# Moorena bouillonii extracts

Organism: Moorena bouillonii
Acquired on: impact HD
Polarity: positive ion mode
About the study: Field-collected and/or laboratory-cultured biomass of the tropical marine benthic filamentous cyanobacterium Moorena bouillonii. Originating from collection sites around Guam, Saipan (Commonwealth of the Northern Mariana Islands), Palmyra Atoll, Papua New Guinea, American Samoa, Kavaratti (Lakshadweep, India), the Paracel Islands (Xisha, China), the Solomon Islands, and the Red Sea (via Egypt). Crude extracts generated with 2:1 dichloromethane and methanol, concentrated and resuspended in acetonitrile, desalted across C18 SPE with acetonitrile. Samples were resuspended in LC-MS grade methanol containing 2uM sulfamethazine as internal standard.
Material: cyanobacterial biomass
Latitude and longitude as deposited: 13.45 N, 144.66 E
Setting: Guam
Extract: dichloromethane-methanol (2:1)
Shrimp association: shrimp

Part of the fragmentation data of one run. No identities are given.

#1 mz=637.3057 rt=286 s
581.2418	999
637.3040	448
393.0789	443
525.1759	410
582.2451	356
337.0140	312
551.2653	305
526.1826	132
552.2698	119
634.3097	100
147.0936	87
469.1161	85
592.2635	70
239.0309	60
583.2462	60
394.0825	47
338.0195	47
531.2322	42
619.2924	39
635.3035	35
295.0958	29
559.2302	28

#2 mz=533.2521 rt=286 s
533.2517	999
515.2418	886
516.2440	365
500.2169	82
505.2566	72
517.2504	59
530.4286	40
501.2228	38
496.3713	32
531.4355	30
506.2614	30
477.2594	27
487.2514	27
518.2261	26
489.2631	25
434.2410	23
507.2713	21
471.2471	20
486.2043	18

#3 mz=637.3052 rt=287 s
581.2418	999
525.1780	392
637.3041	369
393.0789	365
337.0140	346
551.2642	322
582.2439	291
634.3101	165
592.2631	126
526.1803	115
552.2673	102
469.1133	96
147.0932	75
635.3111	73
394.0833	72
239.0300	69
583.2473	44
338.0185	42
531.2346	36
295.0992	35
470.1158	33
532.2372	33

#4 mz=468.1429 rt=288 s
430.1676	999
394.1896	806
432.1650	662
431.1707	259
396.1872	251
395.1928	214
433.1679	166
434.1633	123
169.0344	102
182.0430	102
466.1445	93
468.1409	73
397.1897	62
126.0112	38
358.2094	38
170.0406	37
168.0275	32
105.0413	28
435.1671	21

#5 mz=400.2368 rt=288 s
346.2466	999
382.2243	544
364.2583	236
347.2509	194
153.0372	188
384.2232	172
400.2368	121
383.2280	114
166.0469	71
348.2461	62
365.2605	60
152.0302	59
362.2930	54
304.1964	48
340.1754	38
111.9929	30
138.0123	27
385.2241	26
154.0424	24

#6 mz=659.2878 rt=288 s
659.2884	999
596.1698	101
657.3286	78
657.4174	77
657.3696	67
656.3260	65
597.1722	57
656.4235	37
657.5267	32
596.2512	32
657.2786	31
117.0416	30
656.5253	30
247.0927	28
656.2855	26

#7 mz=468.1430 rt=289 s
430.1673	999
394.1890	849
432.1648	624
396.1869	290
431.1711	248
395.1935	225
169.0339	133
433.1676	130
434.1622	122
182.0435	115
466.1437	65
468.1422	64
397.1899	57
358.2114	50
126.0112	36
170.0408	29
168.0268	28
105.0417	26
222.0772	22
336.1454	22

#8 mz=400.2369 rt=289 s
346.2472	999
382.2243	441
364.2582	231
153.0372	225
347.2510	191
384.2230	158
400.2364	87
383.2283	75
152.0294	68
304.1983	57
166.0465	54
348.2455	48
365.2631	31
340.1780	31
111.9932	28
154.0432	24

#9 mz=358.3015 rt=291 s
105.0411	999
358.3022	212
122.0699	149
106.0452	92
148.0518	39
103.0246	26
190.1025	22

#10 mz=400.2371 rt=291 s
382.2253	999
346.2476	889
153.0376	382
384.2213	376
383.2274	257
400.2370	231
347.2507	174
364.2582	110
152.0291	105
166.0473	81
304.1984	70
340.1759	59
348.2461	44
365.2568	44
385.2267	43
154.0415	40
105.0401	35
173.0770	35
138.0126	28
191.0892	27
342.1751	22

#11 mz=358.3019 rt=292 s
105.0412	999
358.3016	224
122.0697	164
106.0445	79
148.0517	44
103.0248	29
79.0217	25
190.1030	25

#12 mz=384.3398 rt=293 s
352.3116	999
366.3281	298
353.3154	191
120.0753	118
367.3330	68
384.3382	53
88.0452	37
102.0619	31
354.3178	23

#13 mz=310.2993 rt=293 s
228.2158	999
310.2996	165
229.2193	136
102.0620	36
88.0445	30

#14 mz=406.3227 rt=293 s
406.3216	999
105.0406	147
329.1412	48
251.0900	39
121.0373	30
224.0923	27
70.0313	25
209.1144	23

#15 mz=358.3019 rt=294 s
105.0411	999
358.3009	197
122.0699	143
106.0448	73
148.0517	52
103.0252	31
190.1031	21

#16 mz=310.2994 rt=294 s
228.2157	999
310.2990	133
229.2189	122
102.0622	35
88.0446	24

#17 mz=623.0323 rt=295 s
623.0312	999
540.0035	829
477.9853	309
558.0143	276
475.9897	199
393.9634	192
455.9821	151
415.9649	125
621.2708	120
413.9703	110
541.0047	103
331.9436	102
351.9518	80
289.9303	56
457.9775	49
290.9145	40
478.9837	38
269.9228	38
353.9471	36

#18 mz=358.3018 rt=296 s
105.0411	999
358.3017	218
122.0698	149
106.0447	90
148.0520	37
103.0251	31
79.0213	23
121.0744	21
190.1019	20

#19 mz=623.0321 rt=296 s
623.0311	999
540.0038	863
477.9847	327
558.0146	289
621.2692	245
393.9631	196
475.9892	189
455.9825	171
413.9703	117
415.9667	115
331.9435	95
541.0067	91
561.2468	66
351.9514	66
457.9783	54
289.9300	47
395.9602	36
353.9464	36
287.9352	35

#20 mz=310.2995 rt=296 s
228.2155	999
310.2991	163
229.2190	125
88.0444	24

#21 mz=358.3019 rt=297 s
105.0412	999
358.3010	169
122.0697	148
106.0445	79
148.0519	48
103.0259	28
190.1020	20

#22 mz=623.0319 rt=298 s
623.0317	999
540.0041	820
477.9851	323
558.0157	253
393.9641	190
475.9892	165
455.9821	152
621.2706	120
415.9664	112
413.9698	107
331.9436	94
541.0057	90
351.9508	66
457.9793	50
289.9296	47
353.9476	39
290.9150	39
287.9337	38

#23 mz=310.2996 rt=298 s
228.2156	999
310.2991	154
229.2188	122
88.0449	31
102.0620	29

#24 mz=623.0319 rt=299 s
623.0318	999
540.0039	857
477.9862	327
558.0156	262
393.9635	191
475.9900	174
455.9830	151
413.9705	115
415.9659	108
621.2715	105
331.9441	99
541.0076	77
351.9512	64
457.9791	56
289.9313	49
269.9228	39

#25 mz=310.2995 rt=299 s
228.2156	999
310.2987	154
229.2191	147
88.0448	44
102.0617	34

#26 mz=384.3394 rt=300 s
352.3126	999
366.3255	396
353.3140	257
120.0751	150
142.0588	99
111.0525	91
105.0415	76
130.0587	72
367.3293	60
107.0570	58
284.2805	57
98.0296	56
198.1660	54
263.2032	50

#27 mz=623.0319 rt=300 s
623.0317	999
540.0038	949
477.9854	352
558.0151	305
475.9904	213
393.9635	199
455.9832	180
621.2712	165
413.9709	133
415.9662	120
541.0047	97
331.9430	92
351.9502	79
289.9314	65
373.9551	46
353.9483	45
457.9792	43
561.2504	40
290.9157	40

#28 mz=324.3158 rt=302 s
324.3163	999
156.1156	236
88.0813	223
170.1323	170
184.1490	170
198.1663	129
97.0713	77
86.0286	74
114.0637	73
71.0511	71
142.0983	68
135.0908	62
212.1834	61
83.0541	51
240.2192	51
95.0553	47
100.0459	46
254.2325	44
69.0367	42
121.0739	42
111.0525	40
226.2004	40

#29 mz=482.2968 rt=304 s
364.3125	999
400.2912	306
365.3162	280
446.3189	153
402.2884	101
401.2939	91
447.3211	47
366.3181	42
480.4137	34
105.0406	32
403.2942	26
117.0422	22

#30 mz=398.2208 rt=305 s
362.2424	999
398.2200	339
363.2446	185
169.0338	99
182.0424	74
364.2394	58
126.0116	54
170.0389	36
304.1980	34
168.0239	31

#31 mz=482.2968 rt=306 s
364.3127	999
365.3163	260
446.3186	160
400.2922	86
447.3217	41
402.2870	35
366.3196	35
401.2931	25

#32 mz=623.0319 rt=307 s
535.2682	999
621.3072	728
623.0311	609
540.0037	517
536.2715	348
477.9856	184
558.0150	148
393.9634	119
475.9896	101
455.9828	96
413.9713	73
537.2746	68
415.9648	68
541.0065	57
331.9435	50
351.9507	42
457.9781	28
289.9312	27
533.2531	27
353.9470	26

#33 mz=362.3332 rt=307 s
362.3333	999
105.0408	314
95.0559	294
97.0706	262
100.0456	209
245.2103	205
133.0745	194
114.0640	189
81.0380	175
280.2571	172
147.0927	165
119.0590	161
123.0907	159
109.0722	150
196.1515	143
93.0393	141
149.1097	136
83.0535	131
263.2246	124
165.1409	121
100.0815	118
168.1161	117

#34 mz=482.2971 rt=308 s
364.3125	999
365.3158	237
400.2904	130
446.3186	127
401.2934	46
402.2909	42
447.3245	40
366.3189	32
105.0412	23
117.0428	22

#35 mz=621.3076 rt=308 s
535.2686	999
621.3074	742
536.2719	391
540.0036	263
477.9853	100
558.0156	87
537.2737	71
393.9633	61
475.9898	56
455.9832	55
413.9705	38
415.9659	35
533.2530	30
541.0061	29
331.9430	28
506.2292	21
351.9514	21

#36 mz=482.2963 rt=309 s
364.3121	999
365.3156	279
446.3196	164
400.2892	54
447.3239	37
105.0416	37
366.3182	33
411.3303	29
402.2886	26

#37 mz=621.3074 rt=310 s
535.2685	999
621.3071	659
536.2717	397
540.0045	106
537.2742	71
477.9849	38
533.2524	35
558.0152	34
475.9905	25
393.9635	23
506.2280	22
455.9824	21

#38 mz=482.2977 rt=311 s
364.3127	999
365.3159	293
446.3194	138
447.3194	48
105.0415	46
366.3206	38
411.3294	29
117.0429	27
377.3441	23

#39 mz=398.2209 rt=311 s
398.2208	999
362.2414	906
144.0569	285
363.3372	228
169.0360	195
363.2497	129
182.0456	119
95.0549	85
364.3289	85
109.0728	82
126.0134	82
119.0567	74
364.2473	74
170.0418	67
100.0848	63
183.0488	62
113.0007	61
81.0377	60
395.3445	60
365.3175	57
110.0736	52
69.0374	50

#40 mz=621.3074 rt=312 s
535.2686	999
621.3071	658
536.2717	391
540.0041	196
477.9850	75
537.2744	71
558.0148	70
533.2522	52
393.9625	45
475.9900	44
455.9821	41
413.9699	28
415.9669	25
506.2286	23
331.9437	22
534.2572	21
541.0073	21
517.2574	20

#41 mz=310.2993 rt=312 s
310.2990	999
242.2325	410
72.0108	275
114.0632	188
128.0808	141
142.0982	121
156.1142	78
184.1483	78
95.0552	69
133.0769	55
93.0395	54
107.0567	53
170.1312	51
100.0464	50
119.0585	50
105.0414	48
254.2339	45
243.2361	44
121.0745	42
83.0533	42
102.0625	41
88.0456	39

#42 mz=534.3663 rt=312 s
498.3875	999
412.3119	483
499.3915	342
413.3147	147
507.2764	90
435.2487	59
500.3985	47
447.2111	47
532.4526	45
105.0052	42
105.0407	40
444.3729	39
531.2250	39
505.2557	38
417.1813	36
171.0939	33
531.4276	31
95.0559	30
434.2396	30
355.0616	28
506.2271	26
506.2595	26

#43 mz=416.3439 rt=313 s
416.3435	999
360.2621	140
105.0418	108
171.0940	75
145.0782	68
109.0362	57
386.3310	54
131.0616	52
245.1210	51
414.3564	50
109.0740	48
159.0961	47
133.0733	44
123.0927	43
155.0627	43
119.0616	43
147.0922	41
235.1295	40
157.0771	39
163.1258	39
181.0833	37
95.0542	36

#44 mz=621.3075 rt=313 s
535.2689	999
621.3077	657
536.2718	384
540.0045	178
533.2523	91
477.9855	74
537.2753	67
558.0159	59
475.9896	42
393.9630	40
534.2565	37
455.9831	34
413.9708	27
415.9661	26
331.9431	22
545.2532	22
506.2277	21

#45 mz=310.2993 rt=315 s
310.2989	999
72.0107	393
114.0637	172
128.0813	148
142.0983	144
156.1159	115
170.1318	66
100.0463	48
242.2324	41
184.1496	38
254.2328	37
97.0710	32
240.2159	31
198.1664	31
268.2490	27
83.0539	27
268.2874	26
212.1831	25
226.1994	25
69.0361	17
95.0540	16
102.0615	14

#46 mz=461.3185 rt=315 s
461.3179	999
424.2365	262
426.2369	116
388.2603	90
459.3903	82
425.2408	75
299.0518	73
147.0956	56
187.0558	53
459.3353	50
105.0385	50
117.0433	39
119.0569	39
393.3433	30
427.2307	30
171.0573	29
375.3290	27
180.0794	26
109.0721	25
129.0417	24
364.3122	24
458.2827	24

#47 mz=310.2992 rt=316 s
310.2989	999
72.0110	573
128.0809	216
114.0636	204
142.0981	163
242.2327	104
156.1152	86
170.1318	71
100.0468	55
184.1485	52
212.1846	39
226.1994	32
240.2169	31
254.2330	30
83.0536	30
97.0716	27
198.1662	27
268.2860	26
256.2495	21
135.0913	20
88.0443	20
268.2515	17

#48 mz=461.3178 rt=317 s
461.3189	999
424.2377	148
105.0413	59
425.2396	46
117.0416	45
187.0538	41
419.2705	36
426.2393	34
388.2563	33
223.0479	31
375.3338	31
181.0740	27
427.2360	26
299.0502	25
459.3874	25
161.1080	25
459.3315	24
122.0445	23
157.0749	22
426.1877	22
299.1264	21
133.0731	21

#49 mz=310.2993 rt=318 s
310.2992	999
72.0107	343
114.0638	171
128.0811	139
142.0984	139
156.1153	101
170.1320	64
184.1501	44
100.0469	41
242.2325	34
254.2327	32
226.1996	30
198.1669	29
212.1834	28
256.2491	26
268.2873	23
83.0540	20
240.2171	19
69.0363	18
268.2506	16
129.0837	15
157.1178	14

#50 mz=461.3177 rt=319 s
461.3188	999
424.2399	90
426.2299	84
105.0418	51
119.0610	51
107.0572	49
425.2394	47
221.0788	41
159.0937	38
459.3442	36
133.0752	35
135.0916	34
459.2939	32
207.1577	31
343.1401	29

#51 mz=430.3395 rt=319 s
362.3334	999
396.2037	314
394.3594	291
363.3349	258
280.2505	210
312.2774	122
100.0823	106
398.2055	93
83.0536	82
398.3120	78
105.0415	78
123.0911	74
245.2110	73
397.2079	66
95.0561	62
263.2226	61
281.2518	58
169.0338	52
196.1453	49
109.0720	46
147.0930	46
119.0581	45

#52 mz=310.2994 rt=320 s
310.2992	999
72.0108	448
114.0637	157
142.0982	151
128.0811	138
156.1154	88
170.1327	74
100.0464	61
184.1494	52
198.1655	38
254.2332	34
268.2480	29
83.0536	27
240.2155	26
212.1851	24
226.2000	23
97.0716	21
268.2874	19
69.0347	17
143.1018	16
116.0792	16
135.0914	15

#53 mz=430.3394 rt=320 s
362.3332	999
363.3355	250
394.3595	203
280.2503	192
398.3104	157
100.0827	143
109.0736	113
312.2782	112
83.0527	94
263.2223	81
95.0556	67
123.0892	65
395.3599	61
400.3080	52
114.0622	47
133.0742	45
196.1485	45
137.0709	43
168.1162	43
396.2014	43
97.0709	41
100.0478	41

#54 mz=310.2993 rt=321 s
310.2992	999
72.0107	440
114.0636	167
128.0811	161
142.0984	158
156.1152	108
170.1330	69
100.0460	62
184.1491	47
97.0714	36
198.1667	36
254.2331	35
240.2155	30
83.0538	28
212.1833	26
226.2006	26
268.2851	21
97.0344	20
73.0138	19
268.2496	18
69.0358	17
109.0724	14

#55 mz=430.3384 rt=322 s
362.3326	999
363.3350	413
280.2486	367
394.3592	318
398.3128	198
83.0534	177
100.0832	175
105.0416	170
147.0910	156
107.0571	133
395.3600	111
109.0729	108
312.2811	100
245.2139	97
263.2212	97
264.2263	85
135.0914	81
400.3051	81
281.2558	80
396.2031	80
428.4088	78
182.1340	76

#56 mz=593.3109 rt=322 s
593.3099	999
533.2504	428
550.2537	300
551.2603	231
534.2531	145
210.1294	84
463.2071	73
117.0421	57
535.2591	55
523.2732	54
591.4324	53
552.2607	51
590.4976	47
435.2134	43
245.0788	42
591.2656	41
462.2345	41
521.2195	41
477.2232	40
590.2521	40
105.0425	40
590.4622	37

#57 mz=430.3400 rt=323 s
362.3336	999
363.3371	254
280.2519	253
394.3588	207
100.0822	190
95.0559	133
133.0757	129
398.3104	105
395.3677	98
312.2823	80
400.3112	78
263.2225	75
245.2126	72
109.0731	70
182.1344	60
107.0597	60
147.0941	58
114.0626	53
224.1808	52
364.3394	49
97.0340	45
123.0915	45

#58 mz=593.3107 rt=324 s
593.3119	999
533.2534	433
551.2623	261
534.2570	227
550.2549	171
117.0425	137
552.2687	105
210.1304	97
591.4391	79
231.1023	69
535.2557	68
590.4871	58
211.1345	56
105.0398	55
591.3873	55
591.2535	54
245.0809	48
461.2364	44
435.2085	43
463.2206	42
506.2532	41
523.2661	41

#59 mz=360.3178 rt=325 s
105.0413	999
360.3190	290
122.0690	147
106.0444	98
256.2514	45
103.0250	45
79.0227	36
123.0911	34
109.0735	30
133.0757	29

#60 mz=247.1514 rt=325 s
124.0605	999
148.0621	264
125.0654	104
165.0931	90
107.0319	72
189.0929	44
115.0269	43

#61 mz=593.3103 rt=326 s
593.3100	999
533.2499	475
551.2612	326
550.2544	218
534.2527	133
552.2651	127
535.2618	74
210.1294	64
591.2599	52
117.0424	45
591.3863	44
477.2196	43
463.2164	43
523.2664	36
461.2290	36
553.2653	35
591.3099	32
524.2664	31
464.2284	30
548.2405	27
460.2211	27
462.2306	26

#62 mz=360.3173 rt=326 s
105.0412	999
360.3171	271
122.0702	153
106.0443	69
256.2480	49
103.0253	35
95.0559	23

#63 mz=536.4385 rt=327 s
536.4440	999
533.2531	373
534.2524	299
133.0761	286
209.1118	251
444.3722	248
183.0952	225
145.0762	218
506.4563	216
117.0421	214
171.0944	199
507.2791	185
185.1106	174
177.1442	171
131.0600	169
494.3953	151
175.1279	148
173.1122	144
228.1438	140
161.1104	139
500.4056	138
187.1293	137
